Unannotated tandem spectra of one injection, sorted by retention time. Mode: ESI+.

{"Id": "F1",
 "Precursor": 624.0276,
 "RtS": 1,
 "mz": [393.9692,475.9937,477.9883,540.0046,558.0143,622.0291],
 "intensity": [2,3,4,11,4,100]}

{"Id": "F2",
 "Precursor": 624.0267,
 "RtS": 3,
 "mz": [393.9701,455.9868,475.9940,477.9891,540.0057,558.0153,622.0287,624.0319],
 "intensity": [2,2,2,4,11,3,100,3]}

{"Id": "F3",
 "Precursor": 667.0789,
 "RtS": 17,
 "mz": [415.9763,450.0759,455.9875,460.0612,475.9765,477.9912,540.0065,541.0145,558.0112,622.0266,623.0281,624.0279,626.4723],
 "intensity": [2,2,4,2,2,3,13,4,5,100,14,6,2]}

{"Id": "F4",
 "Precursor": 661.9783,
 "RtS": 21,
 "mz": [135.0070,142.1438,164.9171,222.8738,247.9282,258.8192,287.9592,303.8984,331.3755,331.9621,333.9469,365.1153,368.8904,393.9607,413.8435,424.8499,460.7106,471.8913,475.9822,477.9930,498.9064,539.9980,557.9930,560.8667,560.9892,562.8558,566.0589,573.2681,621.7044,621.7942,622.0249,622.1354,622.3683,622.9042,623.7333,628.6197],
 "intensity": [9,10,12,5,10,6,7,7,7,9,9,4,11,10,8,6,9,8,12,17,6,14,5,7,6,8,9,8,3,5,100,10,6,6,8,5]}

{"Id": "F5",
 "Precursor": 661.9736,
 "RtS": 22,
 "mz": [202.9911,222.8797,230.9369,244.7821,271.9343,296.1454,306.8450,320.9362,351.2441,359.8604,366.8575,380.9141,388.9390,393.9789,396.9446,415.9901,433.8609,436.8524,441.8331,455.9845,474.8288,476.9023,477.9821,488.9189,534.7126,539.9073,539.9979,552.7211,552.9735,558.0220,600.2692,621.4012,622.0274,622.1152,622.4079,650.7375],
 "intensity": [12,10,11,8,9,8,8,8,7,7,8,7,13,12,10,7,8,8,10,11,7,8,14,9,11,12,10,9,12,12,11,10,100,9,10,11]}

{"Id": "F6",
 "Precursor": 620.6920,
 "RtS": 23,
 "mz": [125.9907,245.9356,267.9445,269.9337,274.9346,287.9464,289.9450,290.9278,291.9383,292.9219,309.9492,311.9476,331.9552,333.9457,349.9621,351.9589,352.9416,353.9544,371.9676,373.9652,391.9758,393.9698,395.9704,413.9770,415.9717,416.9619,455.9855,457.9810,475.9932,477.9895,478.9857,496.0034,540.0044,541.0078,558.0145,559.0192],
 "intensity": [5,4,4,4,4,4,9,7,4,4,4,5,11,4,4,9,5,5,4,11,4,24,9,17,15,4,21,9,20,47,8,4,100,11,28,7]}

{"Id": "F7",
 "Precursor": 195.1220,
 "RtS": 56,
 "mz": [98.9698,103.8618,104.0504,105.0522,122.0966,131.0599,132.0626,132.9631,133.9509,135.0972,142.9487,148.1109,153.9809,155.9812,160.1160],
 "intensity": [9,10,16,12,14,100,28,8,9,7,10,10,9,10,10]}

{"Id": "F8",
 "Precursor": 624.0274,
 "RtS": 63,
 "mz": [393.9698,413.9767,455.9863,475.9930,477.9886,540.0040,558.0156,622.0289,624.0319],
 "intensity": [2,2,2,3,5,12,5,100,3]}

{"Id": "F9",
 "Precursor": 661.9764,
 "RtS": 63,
 "mz": [177.0161,268.9911,279.0534,321.9987,342.9570,352.9494,372.9538,373.9606,387.0004,424.8090,434.9552,441.0227,449.7515,452.8570,454.9407,459.1195,459.6991,473.8675,476.0083,478.0104,482.8746,495.2401,500.8938,504.8804,520.8575,539.9953,542.7806,558.0072,558.9142,560.0053,605.8021,622.0229],
 "intensity": [9,10,10,7,7,11,11,9,10,11,11,8,6,8,8,7,6,10,6,9,6,12,9,9,10,7,6,9,8,6,5,100]}

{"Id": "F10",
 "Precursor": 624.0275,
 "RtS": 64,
 "mz": [393.9718,413.9766,415.9737,455.9875,475.9931,477.9877,540.0052,541.0076,558.0162,622.0287,624.0302],
 "intensity": [4,2,3,3,4,6,12,2,4,100,2]}

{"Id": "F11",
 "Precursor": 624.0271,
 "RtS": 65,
 "mz": [393.9698,455.9887,475.9939,477.9886,540.0057,558.0142,622.0289,624.0319],
 "intensity": [2,3,3,4,12,4,100,2]}

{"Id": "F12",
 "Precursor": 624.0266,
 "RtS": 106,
 "mz": [393.9707,455.9872,475.9941,477.9878,540.0043,558.0132,622.0281,624.0320],
 "intensity": [3,3,3,4,11,3,100,2]}

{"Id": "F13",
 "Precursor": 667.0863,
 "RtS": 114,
 "mz": [289.9660,298.8651,324.9168,333.9467,338.8814,351.9674,376.1439,380.0956,385.8510,389.8925,400.9919,403.8560,405.8845,413.9662,458.8466,460.8550,464.6878,475.9777,476.0124,476.7849,477.9844,490.8112,511.0019,520.5668,534.8367,539.9996,540.0388,541.0083,546.8648,558.0299,603.2789,613.9535,622.0312,623.0316,623.1522,624.0215],
 "intensity": [4,5,4,6,5,6,6,5,5,4,4,5,4,6,5,5,6,5,4,5,15,5,5,6,4,8,4,5,4,6,4,4,100,17,8,8]}

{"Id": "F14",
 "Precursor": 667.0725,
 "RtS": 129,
 "mz": [167.9312,226.9712,305.1543,307.2595,331.9945,338.0216,361.8584,378.8907,394.9897,413.9726,420.9771,421.9691,425.8175,460.9317,477.9816,494.0146,504.2278,527.5450,538.0051,540.0026,541.0001,546.8827,548.8334,558.0258,579.9286,614.9736,617.2589,621.6389,621.9166,622.0263,622.1169,622.4274,623.0248,624.0348,627.1045,628.3899],
 "intensity": [5,4,5,4,4,4,5,4,5,4,4,6,5,5,5,4,4,5,4,7,5,5,4,4,7,4,4,4,5,100,9,4,11,13,5,4]}

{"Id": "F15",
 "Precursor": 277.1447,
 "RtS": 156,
 "mz": [98.9710,131.0785,132.9562,133.0801,135.1018,142.9436,145.0764,149.0174,152.1554,159.0890,160.0908,160.9424,161.0736,171.0899,173.0829,183.0915,184.0911,185.1178,186.1284,187.1335,191.9738,197.0461,197.1009,211.1314,215.1155,229.1308,233.0936,234.0965,248.1005,251.1308,253.1056,257.1348,259.1392,262.1119,263.1237,277.1414],
 "intensity": [14,16,10,28,12,11,100,12,12,12,15,15,18,17,10,12,11,11,11,11,10,11,20,13,12,15,15,11,11,17,11,19,14,10,11,20]}

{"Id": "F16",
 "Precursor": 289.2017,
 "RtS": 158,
 "mz": [106.8624,115.1408,116.9273,117.1058,123.0816,129.1478,131.0623,132.0682,133.0726,141.0247,142.0894,145.0742,146.0797,157.0734,161.0938,172.1215,183.0973,197.1169,198.1111,210.1128,213.1415,215.0502,215.1544,216.1628,225.1328,228.1563,243.1498,244.1495,255.1503,256.1694,260.1750,261.1702,269.1380,272.1660,273.1598,289.2017],
 "intensity": [13,9,10,10,10,12,11,21,10,9,10,39,18,10,12,12,12,10,13,11,10,12,45,15,9,11,100,24,76,13,89,26,10,12,15,35]}

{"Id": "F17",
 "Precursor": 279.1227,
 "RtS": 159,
 "mz": [104.9850,119.0624,120.0638,131.0612,133.0778,135.0560,136.0605,136.1138,145.0763,146.0837,147.0504,148.1134,161.0701,162.0697,165.0986,170.1186,171.0614,173.9631,177.0108,202.0941,220.1304,228.0783,236.1070,237.1183,241.1219,243.1269,246.0845,249.1070,250.1218,252.1291,259.1361,261.1278,262.1249,263.1754,277.1170,279.1263],
 "intensity": [12,40,13,20,31,31,12,11,86,28,12,14,100,12,11,13,13,12,12,13,11,16,14,13,13,12,23,14,14,12,13,11,12,11,13,60]}

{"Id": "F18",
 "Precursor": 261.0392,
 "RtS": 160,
 "mz": [98.9729,122.9749,131.0584,131.0780,132.0666,145.0773,146.0721,149.1049,158.0933,158.9933,159.0936,169.0776,171.1004,172.0955,173.0673,173.1065,183.0827,185.1078,187.1227,189.0986,197.1104,199.0891,199.1216,200.1246,201.1003,203.1216,213.0109,213.1021,213.1228,214.1111,217.1490,227.1393,232.1141,242.1419,245.1248,259.1490],
 "intensity": [32,16,16,10,28,100,13,11,12,9,17,24,7,9,8,14,12,30,12,7,9,9,9,10,12,11,9,11,14,23,8,10,8,8,16,13]}

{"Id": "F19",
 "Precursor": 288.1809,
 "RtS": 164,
 "mz": [92.0465,112.9916,119.0725,123.0803,131.0603,132.0668,133.0737,141.0930,145.0762,152.1458,157.0834,159.0574,159.0933,169.0823,172.1009,173.1078,181.0712,182.0826,183.0927,185.1057,197.1080,198.1158,207.0972,207.8738,211.1333,213.1410,215.1194,222.1141,227.0195,228.8538,237.1443,243.1487,255.1516,258.8802,268.8283,273.1598],
 "intensity": [8,7,7,7,13,39,12,8,50,8,9,6,7,6,8,8,8,8,16,12,16,13,8,6,8,26,9,6,6,6,7,9,100,6,7,43]}

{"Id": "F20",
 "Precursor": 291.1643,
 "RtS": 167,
 "mz": [98.9836,124.0844,131.0602,132.0694,133.0728,145.0795,147.0890,159.0912,169.0775,171.0940,172.0907,173.1063,175.1242,180.0850,184.0966,185.1097,186.1392,197.1063,203.1254,214.1387,215.1150,233.1938,234.0976,246.1312,247.0976,250.8613,255.1465,256.1594,271.1447,272.9814,273.1592,274.1622,275.1296,276.1333,289.1556,291.1601],
 "intensity": [14,13,17,65,14,53,20,34,24,13,14,19,14,13,14,14,14,26,14,17,25,14,26,15,25,13,100,19,25,14,45,17,85,18,31,99]}

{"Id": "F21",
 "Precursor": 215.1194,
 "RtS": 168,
 "mz": [65.0220,92.9262,104.0443,107.0474,132.9562,133.8359,134.9932,142.9567,143.0707,154.0649,155.9688,157.0983,158.0834,158.9456,170.0915,171.1020,172.1121,176.0939,178.1158,184.1122,184.1370,185.1199,186.0877,186.1230,186.1474,187.1145,187.1401,198.1201,199.1269,200.1445,212.9731,213.0770],
 "intensity": [10,10,10,7,9,12,12,18,12,10,8,13,16,10,9,12,9,10,8,22,9,29,9,27,8,12,18,12,14,100,13,11]}

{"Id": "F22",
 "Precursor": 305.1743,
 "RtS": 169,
 "mz": [113.0570,114.0721,131.0598,132.0680,133.0714,134.0764,136.0743,145.0761,145.0989,146.0777,147.0926,159.0912,170.1004,171.0900,172.0928,173.0777,173.1063,177.1098,184.1721,187.1233,196.1121,212.1239,215.1163,216.1158,229.1403,247.1524,257.1616,261.1052,262.1087,269.1706,269.1934,271.1810,278.1407,288.1415,289.1688,305.1758],
 "intensity": [8,8,7,24,8,9,8,14,8,8,11,8,6,18,7,11,24,8,8,15,7,7,25,7,7,7,9,8,9,6,7,9,10,7,7,100]}

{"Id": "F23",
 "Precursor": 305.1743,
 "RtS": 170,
 "mz": [119.0875,123.0808,137.9598,145.0762,146.0792,147.0577,147.0920,157.0809,159.0685,171.0909,172.0955,173.0777,173.1061,184.0858,186.1122,187.0835,187.1220,191.1125,199.1256,211.1035,229.1374,230.1099,235.1322,236.1029,237.1092,248.1132,251.1347,261.1214,263.1266,264.1280,270.1143,272.1234,274.1199,289.1454,290.1530,305.1766],
 "intensity": [7,5,5,19,6,4,5,8,4,9,4,4,10,5,5,5,8,6,5,9,14,4,5,8,5,5,9,9,5,8,5,5,5,7,5,100]}

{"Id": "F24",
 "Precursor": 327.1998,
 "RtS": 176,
 "mz": [124.9142,130.0828,131.0623,132.0634,144.0993,145.0820,172.9808,175.0794,201.0832,201.1452,203.0251,204.9307,223.0133,231.0760,238.1389,239.1861,239.9374,253.1150,253.9503,254.1062,256.2057,265.1435,271.1446,272.1606,280.1006,285.9886,293.1621,307.2216,309.2112,311.1970,312.2291,325.0531,325.1678],
 "intensity": [7,10,100,9,13,14,19,12,21,8,17,11,14,17,8,13,11,15,10,16,10,12,7,12,14,14,15,4,14,13,10,9,15]}

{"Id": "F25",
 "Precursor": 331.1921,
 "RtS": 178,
 "mz": [101.0539,114.1421,129.0574,131.0610,132.0680,133.0747,145.0808,149.0600,151.0682,171.0857,173.0697,184.0943,184.1310,185.1151,187.1189,193.9376,199.1249,200.0271,200.1274,201.1339,205.1328,222.1144,235.0954,245.0964,251.1352,265.1491,266.1579,271.1793,290.9464,305.1718,313.2006,315.1205,315.1656,329.1565,329.1926,331.1937],
 "intensity": [8,7,9,6,22,19,12,13,7,6,7,7,7,7,7,9,100,10,11,7,7,7,6,9,7,15,9,8,8,7,7,7,8,9,9,57]}

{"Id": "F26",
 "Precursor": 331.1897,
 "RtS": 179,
 "mz": [54.8966,59.9161,93.0105,112.0717,116.9852,119.0577,120.0681,131.0588,132.0687,132.1045,133.0778,145.0750,149.0588,159.0913,162.9541,164.9222,167.1051,169.0782,170.0835,171.0872,172.1022,183.0988,184.0986,185.1117,186.1201,187.1222,193.1851,198.1122,199.1241,200.1274,265.1540,277.1584,297.1556,305.1670,313.1855,331.1939],
 "intensity": [5,4,4,4,5,5,5,4,21,4,22,10,4,5,5,4,5,4,7,4,4,5,22,4,5,4,5,4,100,19,14,7,5,5,6,51]}

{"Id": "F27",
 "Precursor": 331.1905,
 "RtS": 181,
 "mz": [68.9721,111.0802,119.0592,125.0520,131.0625,132.0683,133.0764,145.0726,146.0812,147.1299,149.0598,153.0914,158.0804,159.0966,172.0939,173.1049,183.0885,184.1001,185.1015,187.1243,197.1046,197.1856,199.1244,199.1647,200.1287,201.1473,221.0843,230.9248,235.1015,237.1457,251.1227,267.1548,299.2090,329.1611,329.1998,331.1941],
 "intensity": [4,4,6,4,8,15,11,7,6,4,9,4,4,4,4,8,7,9,4,5,7,4,100,5,15,4,4,4,4,4,4,3,4,4,4,43]}

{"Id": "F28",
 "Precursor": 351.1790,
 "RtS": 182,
 "mz": [102.0720,104.9938,107.0680,158.0944,187.1308,201.1115,202.1337,212.1121,215.1188,217.1375,221.0726,224.1314,225.8879,230.1310,231.1456,238.1217,247.1087,265.1437,266.1533,281.1301,283.1844,292.1273,299.0132,306.1872,307.1565,309.1205,315.1640,318.1496,320.1780,323.1905,324.1878,331.1259,333.1746,334.1790,336.2256,351.1818],
 "intensity": [6,6,7,6,6,7,9,6,12,12,7,9,6,8,8,14,7,6,10,8,6,7,8,6,9,7,12,7,7,14,7,7,18,11,9,100]}

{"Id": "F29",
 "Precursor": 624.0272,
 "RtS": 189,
 "mz": [393.9697,455.9874,475.9934,477.9884,540.0063,558.0157,622.0292,624.0341],
 "intensity": [3,3,3,5,13,6,100,2]}

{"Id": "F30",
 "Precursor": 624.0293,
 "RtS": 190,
 "mz": [393.9716,455.9891,475.9911,477.9892,540.0049,558.0189,622.0295,624.0306],
 "intensity": [3,3,4,5,13,5,100,2]}

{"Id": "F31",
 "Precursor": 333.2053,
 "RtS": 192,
 "mz": [105.0312,105.0712,106.0785,107.0845,131.0630,135.1134,149.0671,157.0783,169.0827,171.0951,184.9880,188.1222,197.0991,199.1215,203.1101,217.1431,221.0311,230.1098,237.1352,245.0997,249.1258,253.1404,253.1657,256.9767,257.1329,257.1550,260.9478,263.9857,266.1516,283.1374,290.1466,291.1670,299.1679,315.1660,331.1945,333.2055],
 "intensity": [11,11,16,10,16,14,20,12,11,13,10,11,12,11,10,14,11,11,11,13,14,11,11,10,13,13,19,10,12,12,11,12,14,12,12,100]}

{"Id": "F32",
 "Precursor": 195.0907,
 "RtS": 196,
 "mz": [55.0811,71.9501,75.9047,132.9575,142.9511,154.9003,161.0863,164.0706,168.0784,183.8539,195.0931],
 "intensity": [7,10,12,16,8,9,12,10,9,5,100]}

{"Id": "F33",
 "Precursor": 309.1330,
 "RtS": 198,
 "mz": [110.1121,132.0590,141.0720,160.9702,169.0491,172.0981,183.0809,206.0997,210.1100,210.9958,211.0971,217.0817,220.1689,221.0812,222.0788,235.0995,236.1060,236.1762,237.0470,237.1063,238.1208,238.7779,240.9737,243.1797,247.1099,247.1713,248.1004,263.1304,264.9139,273.2215,274.0998,289.2330,290.1536,291.1178,294.1147,309.1327],
 "intensity": [7,6,12,6,8,9,6,6,6,8,26,7,8,31,6,36,100,5,7,11,6,6,6,5,9,6,18,7,7,6,5,7,7,11,8,29]}

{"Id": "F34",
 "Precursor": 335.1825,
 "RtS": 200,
 "mz": [104.9958,119.0614,132.0672,133.0785,134.0776,134.1259,145.0785,151.0635,151.0855,196.9711,210.8284,211.0911,213.0022,214.9598,215.1590,217.1314,222.8205,234.9036,235.1261,236.1031,237.1221,242.1450,243.1530,244.1483,245.1869,261.1589,264.0957,283.1445,297.2047,298.1942,299.1956,305.1860,315.1596,315.2225,318.1304,325.0605],
 "intensity": [9,9,13,8,8,8,14,8,8,8,12,7,8,8,25,8,8,7,7,8,9,9,100,21,8,11,9,8,18,11,8,9,9,9,8,8]}

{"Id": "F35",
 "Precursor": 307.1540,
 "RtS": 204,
 "mz": [113.0634,119.0593,131.0668,132.0841,145.0726,146.0779,148.8185,150.0606,161.1090,172.0928,173.0699,173.1065,227.0793,227.1662,234.0860,235.0909,235.2450,236.1008,241.1789,243.1886,244.1837,245.1720,248.1082,249.1573,250.1218,259.1847,260.1075,269.1657,270.1662,276.1744,287.1786,287.2079,289.1461,305.1368,305.1873,307.1571],
 "intensity": [10,10,8,9,10,16,10,10,10,9,10,9,9,9,8,17,10,18,9,23,9,23,29,8,10,10,11,22,12,12,24,12,38,17,31,100]}

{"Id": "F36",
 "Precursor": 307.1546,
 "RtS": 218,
 "mz": [66.9573,104.0444,131.0584,131.0759,132.0707,133.0687,133.0847,145.0775,157.0781,158.0828,159.0911,170.1469,172.0977,172.1242,173.1170,184.1007,187.0873,187.1118,188.0869,203.1131,211.0940,235.1048,237.1367,238.1422,245.1608,246.1500,255.1506,261.1681,263.9503,270.2059,275.1325,276.1360,287.1770,288.1823,305.1825,305.2381],
 "intensity": [19,16,36,16,77,25,18,29,37,16,16,15,28,17,18,20,19,15,17,15,17,16,18,16,17,15,100,21,16,17,50,15,46,25,19,19]}

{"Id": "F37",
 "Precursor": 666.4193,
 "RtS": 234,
 "mz": [133.0871,148.1038,177.1115,212.2600,219.1109,221.1303,230.8949,251.1324,301.2147,302.2336,324.2259,340.9129,345.0004,349.1603,371.1667,389.9048,391.1938,393.0051,393.9569,406.9555,418.0088,418.0657,420.8146,458.0425,460.8770,491.0102,509.2286,540.0248,550.1862,558.0406,561.3619,621.4136,621.9424,622.0251,623.0236,664.4603],
 "intensity": [7,8,9,8,9,8,9,7,7,11,9,8,11,9,9,7,7,7,7,7,7,8,7,7,7,7,8,13,8,7,8,8,7,100,12,7]}

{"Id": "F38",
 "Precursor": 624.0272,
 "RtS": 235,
 "mz": [393.9700,455.9906,475.9918,477.9896,540.0043,558.0161,622.0287,624.0363],
 "intensity": [2,3,2,5,11,4,100,2]}

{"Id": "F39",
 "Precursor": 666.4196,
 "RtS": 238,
 "mz": [133.0837,147.1010,161.1162,163.0557,164.9376,177.1087,284.9907,289.0367,316.9694,331.9549,342.9680,346.9863,347.8425,348.2134,374.2062,379.1272,384.8908,405.0919,415.9861,416.9641,446.2370,455.9973,471.9907,475.9995,487.2496,519.0211,540.0082,541.0169,542.9288,622.0270,622.1037,623.0328,649.3761,650.3928,664.1521,666.4283],
 "intensity": [12,7,10,8,8,9,8,7,9,11,9,8,8,8,11,7,9,9,9,8,8,8,7,11,10,10,9,17,7,100,8,11,7,7,9,10]}

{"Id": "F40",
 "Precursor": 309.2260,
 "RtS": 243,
 "mz": [115.9617,125.9789,131.0618,132.0679,133.0770,145.0366,145.0773,157.0758,158.0874,161.1039,164.1727,173.0643,174.0496,189.0672,196.0947,199.1183,202.1139,212.0817,213.1412,214.1483,217.0757,220.2632,223.1222,226.9175,241.1339,242.1381,247.0587,263.2174,273.1614,274.1644,277.1155,278.1971,279.1611,294.1130,307.1411,307.2459],
 "intensity": [9,6,14,35,10,7,12,11,13,8,6,7,7,8,6,9,7,6,19,8,9,6,12,7,69,26,9,7,100,38,10,8,6,7,8,7]}

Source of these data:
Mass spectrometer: impact
Method: injection 20 uL
Extract: carbon solid-phase filter
Material: sea surface water
Study: CAICE CARB C18 Aerosol Headspace Samples Maxis Impact LCMS Runs
MassIVE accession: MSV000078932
